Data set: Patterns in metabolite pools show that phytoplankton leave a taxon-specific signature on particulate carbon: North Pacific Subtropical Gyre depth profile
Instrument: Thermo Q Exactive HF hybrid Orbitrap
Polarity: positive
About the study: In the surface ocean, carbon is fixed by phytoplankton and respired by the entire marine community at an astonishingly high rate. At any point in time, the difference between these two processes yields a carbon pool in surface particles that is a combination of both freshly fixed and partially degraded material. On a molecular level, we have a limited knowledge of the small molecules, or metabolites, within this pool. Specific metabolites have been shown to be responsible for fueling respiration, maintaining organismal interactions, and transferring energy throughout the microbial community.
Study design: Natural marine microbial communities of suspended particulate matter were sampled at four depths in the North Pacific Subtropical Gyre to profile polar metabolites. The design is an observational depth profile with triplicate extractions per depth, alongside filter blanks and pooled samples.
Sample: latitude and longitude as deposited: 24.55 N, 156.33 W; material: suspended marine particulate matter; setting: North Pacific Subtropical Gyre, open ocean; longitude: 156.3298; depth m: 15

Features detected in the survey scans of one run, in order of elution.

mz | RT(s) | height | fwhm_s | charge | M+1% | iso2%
273.254 | 505 | 6.2e4 | 8 | - | - | -
238.597 | 505 | 5.1e4 | 3 | - | - | -
293.211 | 506 | 6.9e4 | 3 | 1 | 28 | -
394.259 | 506 | 5.1e4 | 9 | 1 | 23 | -
228.196 | 507 | 3.7e5 | 9 | 1 | 14 | -
349.201 | 507 | 1.1e5 | 4 | 1 | 23 | -
195.123 | 507 | 1.2e5 | 5 | - | - | -
305.175 | 508 | 7.3e4 | 3 | - | - | -
316.248 | 510 | 8.0e4 | 3 | 1 | 20 | -
131.035 | 510 | 8.2e4 | 2 | - | - | -
415.212 | 510 | 6.3e4 | 3 | 1 | 24 | -
275.201 | 510 | 6.0e4 | 3 | - | - | -
433.223 | 510 | 5.7e4 | 3 | 1 | 26 | -
156.991 | 510 | 1.4e5 | 3 | - | - | -
95.050 | 512 | 1.5e5 | 7 | - | - | -
195.123 | 512 | 1.2e5 | 4 | 1 | 11 | -
172.170 | 512 | 9.9e4 | 3 | - | - | -
269.211 | 512 | 6.4e4 | 12 | - | - | -
141.047 | 512 | 1.3e5 | 3 | - | - | -
145.050 | 512 | 6.0e4 | 2 | - | - | -
131.035 | 513 | 9.4e4 | 4 | - | - | -
440.286 | 513 | 1.6e5 | 5 | 1 | 20 | -
375.217 | 513 | 4.1e5 | 2 | 1 | 24 | -
156.991 | 514 | 1.5e5 | 3 | - | - | -
178.070 | 514 | 1.4e5 | 3 | 2 | 23 | -
171.117 | 514 | 8.8e4 | 3 | - | - | -
330.079 | 514 | 7.5e4 | 3 | - | - | -
157.101 | 514 | 5.6e4 | 2 | - | - | -
131.086 | 514 | 5.6e4 | 4 | - | - | -
284.041 | 514 | 5.5e4 | 11 | - | - | -
217.122 | 514 | 7.0e5 | 2 | 1 | 13 | -
191.107 | 514 | 1.5e5 | 3 | 1 | 14 | -
189.127 | 514 | 1.4e5 | 3 | 1 | 15 | -
199.112 | 514 | 1.3e5 | 3 | 1 | 21 | -
198.583 | 514 | 1.3e5 | 3 | 2 | 25 | -
349.195 | 514 | 7.8e4 | 4 | 1 | 26 | -
314.106 | 514 | 6.0e4 | 2 | - | - | -
94.546 | 514 | 9.1e4 | 13 | - | - | -
199.169 | 514 | 8.1e4 | 6 | - | - | -
329.280 | 515 | 5.7e4 | 3 | - | - | -
207.138 | 515 | 6.4e4 | 4 | - | - | -
216.096 | 516 | 5.2e4 | 20 | - | - | -
396.275 | 516 | 6.1e5 | 3 | 1 | 22 | -
361.237 | 516 | 3.2e5 | 3 | 1 | 21 | -
325.216 | 516 | 2.7e5 | 3 | 1 | 26 | -
424.306 | 516 | 9.6e4 | 4 | 1 | 27 | -
250.128 | 516 | 5.2e4 | 3 | - | - | -
433.168 | 516 | 5.1e4 | 3 | - | - | -
401.230 | 516 | 2.4e5 | 3 | 1 | 24 | -
229.614 | 516 | 1.7e5 | 3 | 2 | 20 | -
245.154 | 516 | 9.7e4 | 3 | 1 | 17 | -
311.185 | 516 | 8.9e4 | 4 | 1 | 18 | -
127.039 | 517 | 4.6e5 | 1 | - | - | -
141.047 | 517 | 1.8e5 | 1 | - | - | -
195.123 | 517 | 1.7e5 | 7 | - | - | -
231.116 | 517 | 1.0e5 | 1 | - | - | -
145.050 | 517 | 7.6e4 | 1 | - | - | -
180.159 | 517 | 5.6e4 | 1 | - | - | -
203.604 | 517 | 5.2e4 | 3 | - | - | -
612.375 | 518 | 1.4e5 | 3 | 1 | 35 | -
131.035 | 518 | 1.1e5 | 4 | - | - | -
123.551 | 519 | 6.4e4 | 218 | - | - | -
95.050 | 520 | 1.6e5 | 7 | - | - | -
307.191 | 520 | 1.2e5 | 3 | 1 | 22 | -
343.296 | 520 | 8.5e4 | 3 | 1 | 22 | -
289.180 | 520 | 5.9e4 | 4 | - | - | -
173.030 | 521 | 1.3e5 | 396 | - | - | -
351.217 | 521 | 1.5e5 | 3 | 1 | 22 | -
94.546 | 521 | 9.6e4 | 7 | - | - | -
341.211 | 521 | 5.8e4 | 9 | - | - | -
127.039 | 523 | 7.6e5 | 1 | - | - | -
141.047 | 523 | 4.0e5 | 1 | - | - | -
195.123 | 523 | 2.2e5 | 8 | 1 | 9 | -
126.055 | 523 | 1.8e5 | 1 | - | - | -
95.050 | 523 | 1.7e5 | 1 | - | - | -
111.044 | 523 | 1.5e5 | 1 | - | - | -
145.050 | 523 | 1.4e5 | 2 | - | - | -
123.055 | 523 | 1.1e5 | 1 | - | - | -
110.060 | 523 | 9.8e4 | 1 | - | - | -
99.045 | 523 | 9.0e4 | 2 | - | - | -
231.116 | 523 | 8.4e4 | 1 | - | - | -
96.045 | 523 | 8.3e4 | 1 | - | - | -
128.071 | 523 | 7.6e4 | 1 | - | - | -
98.061 | 523 | 6.8e4 | 1 | - | - | -
112.076 | 523 | 6.0e4 | 1 | - | - | -
105.044 | 523 | 5.7e4 | 1 | - | - | -
143.034 | 523 | 5.2e4 | 1 | - | - | -
432.238 | 525 | 6.1e4 | 3 | 1 | 26 | -
95.050 | 525 | 1.8e5 | 5 | - | - | -
156.991 | 526 | 1.5e5 | 7 | - | - | -
315.196 | 526 | 9.1e4 | 3 | 1 | 20 | -
291.196 | 527 | 1.4e5 | 5 | 1 | 19 | -
167.070 | 527 | 5.5e4 | 17 | - | - | -
396.275 | 527 | 1.2e5 | 3 | 1 | 24 | -
353.232 | 527 | 9.3e4 | 3 | - | - | -
368.243 | 527 | 7.5e4 | 3 | 1 | 25 | -
301.216 | 527 | 5.4e4 | 3 | - | - | -
337.237 | 527 | 2.0e5 | 3 | 1 | 21 | -
319.227 | 527 | 8.3e4 | 3 | - | - | -
94.546 | 528 | 1.0e5 | 5 | - | - | -
195.102 | 528 | 1.8e5 | 18 | 1 | 13 | -
131.035 | 528 | 1.0e5 | 21 | - | - | -
156.991 | 529 | 1.5e5 | 6 | - | - | -
141.047 | 529 | 1.7e5 | 1 | - | - | -
145.050 | 529 | 6.8e4 | 3 | - | - | -
309.206 | 529 | 7.7e4 | 3 | - | - | -
356.280 | 531 | 7.0e4 | 3 | - | - | -
205.122 | 531 | 5.7e4 | 5 | - | - | -
317.211 | 531 | 3.9e5 | 5 | 1 | 21 | -
315.196 | 531 | 1.2e5 | 3 | 1 | 18 | -
333.206 | 531 | 9.2e4 | 9 | 1 | 26 | -
299.201 | 531 | 6.3e5 | 9 | 1 | 22 | -
247.169 | 532 | 1.9e5 | 3 | 1 | 17 | -
95.050 | 532 | 1.6e5 | 7 | - | - | -
195.123 | 532 | 1.2e5 | 6 | - | - | -
295.191 | 533 | 5.9e5 | 3 | 1 | 18 | -
277.180 | 533 | 2.1e5 | 3 | 1 | 21 | -
358.259 | 533 | 1.9e5 | 3 | 1 | 20 | -
328.248 | 533 | 1.4e5 | 5 | 1 | 19 | -
313.201 | 533 | 1.0e5 | 3 | - | - | -
335.183 | 533 | 1.0e5 | 3 | 1 | 15 | -
94.546 | 533 | 9.3e4 | 7 | - | - | -
204.115 | 533 | 5.4e4 | 3 | - | - | -
267.159 | 534 | 1.5e5 | 2 | 1 | 16 | -
269.211 | 534 | 7.2e4 | 5 | - | - | -
249.185 | 534 | 5.4e4 | 5 | - | - | -
371.222 | 534 | 5.2e4 | 3 | - | - | -
351.217 | 534 | 2.8e5 | 3 | 1 | 21 | -
156.991 | 534 | 1.4e5 | 1 | - | - | -
344.243 | 534 | 1.1e5 | 2 | - | - | -
396.275 | 534 | 1.0e5 | 3 | 1 | 22 | -
287.222 | 534 | 7.3e4 | 3 | - | - | -
293.211 | 534 | 2.9e5 | 3 | 1 | 20 | -
275.201 | 534 | 2.3e5 | 3 | 1 | 17 | -
285.076 | 535 | 6.2e4 | 3 | - | - | -
141.047 | 535 | 1.3e5 | 1 | - | - | -
195.123 | 535 | 1.2e5 | 7 | - | - | -
283.190 | 535 | 1.0e5 | 3 | 1 | 14 | -
156.991 | 536 | 1.4e5 | 3 | - | - | -
309.206 | 536 | 1.0e5 | 3 | - | - | -
219.138 | 536 | 6.0e4 | 3 | - | - | -
95.050 | 536 | 1.3e5 | 2 | - | - | -
307.227 | 536 | 3.4e5 | 3 | 1 | 22 | -
325.237 | 536 | 2.9e5 | 3 | 1 | 16 | -
370.295 | 536 | 1.1e5 | 3 | 1 | 27 | -
347.219 | 536 | 5.8e4 | 3 | - | - | -
315.188 | 537 | 9.1e4 | 3 | 1 | 31 | -
94.546 | 537 | 9.1e4 | 9 | - | - | -
419.243 | 537 | 7.7e4 | 3 | 1 | 30 | -
135.097 | 537 | 3.1e5 | 3 | 1 | 16 | -
192.096 | 537 | 2.9e5 | 2 | 1 | 13 | -
359.243 | 537 | 2.7e5 | 3 | 1 | 30 | 8
193.102 | 537 | 1.0e5 | 2 | 1 | 16 | -
134.090 | 537 | 5.8e4 | 2 | - | - | -
313.179 | 538 | 1.6e5 | 3 | - | - | -
268.180 | 538 | 7.2e4 | 2 | 1 | 29 | -
307.097 | 538 | 1.2e5 | 3 | 1 | 27 | -
156.991 | 538 | 1.3e5 | 4 | - | - | -
95.050 | 539 | 1.3e5 | 2 | - | - | -
195.123 | 541 | 1.1e5 | 4 | - | - | -
141.047 | 541 | 9.1e4 | 1 | - | - | -
109.524 | 541 | 5.5e4 | 3 | - | - | -
156.991 | 542 | 1.3e5 | 4 | - | - | -
95.050 | 542 | 1.3e5 | 4 | - | - | -
188.564 | 542 | 1.1e5 | 24 | - | - | -
283.191 | 542 | 9.2e4 | 3 | - | - | -
351.217 | 542 | 9.1e4 | 3 | 1 | 19 | -
396.275 | 542 | 9.1e4 | 3 | 1 | 21 | -
307.227 | 543 | 2.0e5 | 3 | 1 | 19 | -
325.238 | 543 | 8.6e4 | 3 | - | - | -
230.248 | 543 | 5.7e4 | 4 | - | - | -
370.295 | 544 | 5.9e4 | 3 | - | - | -
271.191 | 544 | 5.8e4 | 8 | - | - | -
417.227 | 544 | 8.3e4 | 3 | 1 | 30 | -
249.149 | 546 | 6.9e5 | 3 | 1 | 17 | -
231.138 | 546 | 2.4e5 | 3 | 1 | 16 | -
94.546 | 546 | 1.0e5 | 12 | - | - | -
205.122 | 546 | 7.2e4 | 3 | - | - | -
205.591 | 546 | 6.4e4 | 3 | - | - | -
213.128 | 546 | 5.3e4 | 3 | - | - | -
95.050 | 546 | 1.9e5 | 6 | - | - | -
127.039 | 546 | 1.5e5 | 3 | - | - | -
329.005 | 546 | 8.0e4 | 4 | - | - | -
327.008 | 546 | 6.3e4 | 5 | - | - | -
343.227 | 547 | 8.3e4 | 6 | 1 | 27 | -
347.186 | 547 | 6.6e4 | 4 | - | - | -
195.123 | 547 | 1.3e5 | 4 | - | - | -
141.047 | 547 | 9.0e4 | 3 | - | - | -
376.260 | 548 | 2.1e5 | 3 | 1 | 21 | -
393.286 | 548 | 1.6e5 | 3 | 1 | 24 | -
156.991 | 548 | 1.5e5 | 3 | - | - | -
421.318 | 548 | 1.2e5 | 3 | 1 | 27 | -
167.107 | 548 | 7.5e4 | 4 | - | - | -
351.217 | 548 | 2.1e5 | 3 | 1 | 21 | -
368.244 | 548 | 1.5e5 | 3 | 1 | 23 | -
396.275 | 548 | 1.4e5 | 3 | 1 | 31 | -
305.211 | 548 | 7.4e4 | 3 | 1 | 20 | -
373.200 | 548 | 6.7e4 | 4 | - | - | -
315.196 | 548 | 3.2e5 | 5 | 1 | 23 | -
498.328 | 548 | 1.4e5 | 4 | 1 | 31 | -
378.264 | 548 | 8.1e4 | 6 | 1 | 20 | -
325.238 | 548 | 7.9e4 | 3 | - | - | -
323.186 | 548 | 7.6e4 | 3 | 1 | 19 | -
227.201 | 549 | 6.0e4 | 3 | - | - | -
195.123 | 550 | 1.1e5 | 5 | - | - | -
297.206 | 551 | 5.8e5 | 3 | 1 | 19 | -
342.264 | 551 | 2.2e5 | 3 | 1 | 20 | -
279.196 | 551 | 2.2e5 | 3 | 1 | 22 | -
263.164 | 551 | 1.8e5 | 3 | 1 | 21 | -
319.188 | 551 | 1.0e5 | 3 | - | - | -
337.238 | 551 | 9.4e4 | 3 | - | - | -
287.164 | 551 | 5.5e4 | 3 | - | - | -
156.991 | 551 | 1.3e5 | 3 | - | - | -
313.180 | 551 | 9.5e4 | 3 | 1 | 20 | -
301.216 | 551 | 6.0e4 | 5 | - | - | -
245.154 | 551 | 5.7e4 | 4 | - | - | -
376.249 | 552 | 5.7e5 | 3 | 1 | 23 | -
353.173 | 552 | 2.7e5 | 3 | 1 | 22 | -
337.199 | 552 | 2.7e5 | 3 | 1 | 22 | -
95.050 | 552 | 1.6e5 | 5 | - | - | -
325.216 | 552 | 1.3e5 | 4 | 1 | 30 | -
417.227 | 553 | 2.0e5 | 3 | 1 | 27 | -
371.222 | 553 | 5.7e4 | 3 | - | - | -
289.176 | 553 | 5.3e4 | 3 | - | - | -
353.211 | 553 | 5.2e4 | 3 | - | - | -
249.185 | 553 | 4.0e5 | 3 | 1 | 16 | -
321.243 | 554 | 2.4e5 | 3 | 1 | 18 | -
325.201 | 554 | 6.1e4 | 3 | - | - | -
95.050 | 555 | 1.4e5 | 7 | - | - | -
94.546 | 556 | 1.0e5 | 13 | - | - | -
352.248 | 556 | 1.0e5 | 5 | 1 | 20 | -
380.280 | 556 | 1.2e5 | 4 | - | - | -
123.545 | 556 | 8.0e4 | 273 | - | - | -
316.199 | 557 | 5.7e4 | 5 | - | - | -
351.217 | 557 | 2.5e5 | 3 | 1 | 23 | -
373.199 | 557 | 6.6e4 | 3 | - | - | -
396.275 | 557 | 5.4e4 | 3 | 1 | 25 | -
299.201 | 558 | 2.9e5 | 6 | 1 | 20 | -
188.564 | 558 | 1.0e5 | 9 | - | - | -
368.243 | 558 | 9.0e4 | 3 | 1 | 32 | -
318.215 | 558 | 6.4e4 | 6 | - | - | -
333.206 | 558 | 8.3e5 | 3 | 1 | 20 | -
285.206 | 558 | 1.6e5 | 4 | 1 | 19 | 16
304.690 | 558 | 1.2e5 | 322 | - | - | -
378.264 | 558 | 8.0e4 | 4 | 1 | 28 | -
330.264 | 558 | 7.5e4 | 3 | - | - | -
307.188 | 558 | 6.0e4 | 2 | - | - | -
302.233 | 558 | 5.8e4 | 2 | - | - | -
355.188 | 558 | 5.5e4 | 3 | - | - | -
156.991 | 559 | 5.3e5 | 1 | - | - | -
165.983 | 559 | 8.3e4 | 460 | - | - | -
111.522 | 559 | 1.0e5 | 2 | - | - | -
245.154 | 559 | 8.3e4 | 3 | - | - | -
109.023 | 560 | 8.3e5 | 339 | - | - | -
152.995 | 560 | 6.2e5 | 7 | - | - | -
132.531 | 560 | 5.7e5 | 2 | - | - | -
136.062 | 560 | 5.5e5 | 1 | - | - | -
171.993 | 560 | 5.1e5 | 2 | - | - | -
139.988 | 560 | 4.9e5 | 2 | - | - | -
153.993 | 560 | 4.9e5 | 200 | - | - | -
181.015 | 560 | 4.7e5 | 2 | - | - | -
112.018 | 560 | 4.6e5 | 2 | - | - | -
227.983 | 560 | 4.6e5 | 2 | - | - | -
303.884 | 560 | 4.1e5 | 1 | - | - | -
223.988 | 560 | 3.5e5 | 655 | - | - | -
158.986 | 560 | 3.2e5 | 2 | - | - | -
215.980 | 560 | 3.0e5 | 11 | - | - | -
110.521 | 560 | 2.9e5 | 301 | - | - | -
195.020 | 560 | 2.5e5 | 186 | - | - | -
138.995 | 560 | 2.3e5 | 2 | - | - | -
194.022 | 560 | 2.2e5 | 3 | - | - | -
170.469 | 560 | 2.0e5 | 2 | - | - | -
155.991 | 560 | 1.9e5 | 10 | 1 | 11 | -
190.983 | 560 | 1.9e5 | 2 | - | - | -
110.519 | 560 | 1.9e5 | 231 | - | - | -
181.988 | 560 | 1.9e5 | 2 | - | - | -
180.990 | 560 | 1.7e5 | 2 | - | - | -
158.961 | 560 | 1.7e5 | 3 | - | - | -
141.984 | 560 | 1.4e5 | 2 | - | - | -
132.035 | 560 | 1.4e5 | 2 | - | - | -
137.988 | 560 | 1.3e5 | 2 | - | - | -
275.889 | 560 | 1.2e5 | 1 | - | - | -
153.011 | 560 | 1.2e5 | 2 | - | - | -
178.991 | 560 | 1.2e5 | 356 | - | - | -
197.993 | 560 | 1.1e5 | 2 | - | - | -
287.397 | 560 | 1.1e5 | 1 | - | - | -
215.983 | 560 | 1.1e5 | 2 | - | - | -
211.004 | 560 | 1.0e5 | 2 | - | - | -
141.047 | 560 | 9.7e4 | 1 | - | - | -
168.484 | 560 | 9.3e4 | 1 | - | - | -
133.530 | 560 | 9.0e4 | 2 | - | - | -
180.022 | 560 | 8.9e4 | 2 | - | - | -
141.959 | 560 | 8.8e4 | 1 | - | - | -
508.829 | 560 | 8.6e4 | 1 | - | - | -
186.956 | 560 | 8.6e4 | 2 | - | - | -
207.018 | 560 | 8.4e4 | 2 | - | - | -
212.986 | 560 | 7.8e4 | 12 | - | - | -
354.932 | 560 | 7.7e4 | 2 | - | - | -
166.991 | 560 | 7.6e4 | 3 | - | - | -
111.520 | 560 | 7.4e4 | 2 | - | - | -
128.951 | 560 | 7.1e4 | 2 | - | - | -
197.017 | 560 | 7.1e4 | 3 | - | - | -
167.982 | 560 | 7.1e4 | 2 | - | - | -
231.116 | 560 | 6.8e4 | 2 | - | - | -
186.981 | 560 | 6.7e4 | 2 | - | - | -
183.986 | 560 | 6.4e4 | 1 | - | - | -
155.987 | 560 | 6.3e4 | 3 | - | - | -
113.017 | 560 | 5.9e4 | 2 | - | - | -
133.033 | 560 | 5.9e4 | 2 | - | - | -
228.933 | 560 | 5.8e4 | 2 | - | - | -
90.507 | 560 | 5.7e4 | 2 | - | - | -
261.149 | 560 | 5.7e4 | 3 | - | - | -
211.988 | 560 | 5.6e4 | 6 | - | - | -
321.243 | 561 | 7.4e5 | 3 | 1 | 20 | -
384.311 | 561 | 1.4e5 | 3 | 1 | 26 | -
94.546 | 561 | 1.1e5 | 3 | - | - | -
303.232 | 561 | 9.6e4 | 3 | 1 | 21 | -
361.235 | 561 | 8.2e4 | 3 | - | - | -
325.201 | 561 | 6.1e4 | 3 | - | - | -
419.243 | 561 | 7.5e5 | 3 | 1 | 28 | 4
436.270 | 561 | 3.2e5 | 3 | 1 | 25 | -
401.233 | 561 | 1.3e5 | 2 | 1 | 26 | -
290.638 | 561 | 9.6e4 | 3 | 2 | 26 | -
227.201 | 561 | 6.9e4 | 3 | - | - | -
441.225 | 561 | 5.8e4 | 3 | - | - | -
396.957 | 562 | 1.4e5 | 3 | 1 | 17 | -
219.109 | 562 | 5.4e4 | 3 | - | - | -
147.117 | 562 | 5.2e4 | 3 | - | - | -
299.201 | 562 | 5.1e5 | 3 | 1 | 20 | -
273.185 | 562 | 2.4e5 | 3 | 1 | 20 | -
357.204 | 562 | 1.4e5 | 3 | 1 | 25 | -
341.230 | 562 | 5.3e4 | 3 | - | - | -
307.227 | 563 | 1.9e5 | 3 | 1 | 19 | -
243.196 | 563 | 8.0e4 | 4 | 1 | 17 | -
289.216 | 563 | 6.2e4 | 2 | - | - | -
95.050 | 564 | 1.2e5 | 1 | - | - | -
307.191 | 565 | 5.2e4 | 3 | - | - | -
156.991 | 566 | 3.9e5 | 1 | - | - | -
113.017 | 566 | 5.2e4 | 5 | - | - | -
315.196 | 566 | 3.4e5 | 4 | 1 | 21 | -
325.216 | 566 | 3.2e5 | 4 | 1 | 24 | -
335.222 | 566 | 2.0e5 | 4 | 1 | 24 | -
303.884 | 566 | 1.4e5 | 2 | - | - | -
190.983 | 566 | 1.3e5 | 4 | - | - | -
355.188 | 566 | 1.2e5 | 3 | 1 | 27 | -
170.469 | 566 | 1.1e5 | 2 | - | - | -
227.107 | 566 | 9.7e4 | 3 | 2 | 22 | -
141.983 | 566 | 6.8e4 | 3 | - | - | -
378.264 | 566 | 1.2e5 | 4 | 1 | 27 | -
265.180 | 567 | 3.0e5 | 2 | 1 | 15 | -
156.991 | 567 | 2.1e5 | 2 | - | - | -
343.227 | 567 | 1.3e5 | 4 | 1 | 23 | -
287.162 | 567 | 5.9e4 | 3 | - | - | -
247.169 | 567 | 9.7e4 | 2 | - | - | -
177.127 | 567 | 6.7e4 | 2 | - | - | -
136.062 | 567 | 7.0e5 | 1 | - | - | -
127.039 | 567 | 2.2e5 | 1 | - | - | -
141.047 | 567 | 1.6e5 | 2 | - | - | -
301.180 | 567 | 6.0e4 | 3 | - | - | -
361.236 | 568 | 8.6e4 | 5 | 1 | 24 | -
288.290 | 568 | 1.2e5 | 3 | 1 | 17 | -
331.190 | 568 | 1.1e5 | 4 | 1 | 20 | -
376.248 | 568 | 5.8e4 | 3 | - | - | -
311.152 | 568 | 1.3e5 | 2 | 2 | 38 | -
147.031 | 568 | 7.9e4 | 354 | - | - | -
290.638 | 569 | 4.1e5 | 3 | 2 | 33 | -
355.227 | 569 | 3.3e5 | 3 | 1 | 24 | -
298.625 | 569 | 1.9e5 | 3 | 2 | 26 | -
401.232 | 569 | 1.6e5 | 3 | 1 | 26 | -
327.232 | 569 | 1.5e5 | 3 | - | - | -
442.259 | 569 | 1.3e5 | 3 | 1 | 31 | -
373.237 | 569 | 1.0e5 | 3 | 1 | 26 | -
278.111 | 569 | 5.8e4 | 3 | 2 | 33 | -
127.039 | 569 | 2.4e5 | 1 | - | - | -
141.047 | 569 | 1.6e5 | 1 | - | - | -
195.123 | 569 | 1.5e5 | 111 | - | - | -
126.055 | 569 | 6.7e4 | 2 | - | - | -
143.034 | 569 | 6.6e4 | 2 | - | - | -
231.116 | 569 | 6.5e4 | 3 | - | - | -
436.270 | 569 | 5.3e4 | 4 | - | - | -
95.050 | 569 | 1.9e5 | 9 | - | - | -
303.232 | 569 | 1.8e5 | 3 | 1 | 23 | -
156.991 | 570 | 2.1e5 | 2 | - | - | -
384.311 | 570 | 1.7e5 | 3 | 1 | 29 | -
279.196 | 570 | 5.5e4 | 3 | - | - | -
156.991 | 571 | 2.4e5 | 2 | - | - | -
94.546 | 571 | 1.2e5 | 14 | - | - | -
309.206 | 572 | 1.6e5 | 2 | 1 | 21 | -
275.201 | 572 | 1.2e5 | 3 | 1 | 24 | -
380.280 | 572 | 1.1e5 | 7 | 1 | 24 | -
299.201 | 572 | 7.9e5 | 3 | 1 | 21 | -
419.243 | 572 | 4.0e5 | 3 | 1 | 26 | 4
358.238 | 572 | 2.4e5 | 3 | 1 | 27 | -
219.109 | 572 | 1.3e5 | 3 | 2 | 23 | -
341.230 | 572 | 8.3e4 | 4 | - | - | -
239.622 | 572 | 6.3e4 | 3 | 2 | 30 | -
251.201 | 572 | 5.7e4 | 4 | - | - | -
335.222 | 572 | 2.6e5 | 4 | 1 | 22 | -
417.227 | 572 | 6.7e4 | 3 | 1 | 31 | -
333.206 | 573 | 2.8e5 | 3 | 1 | 20 | -
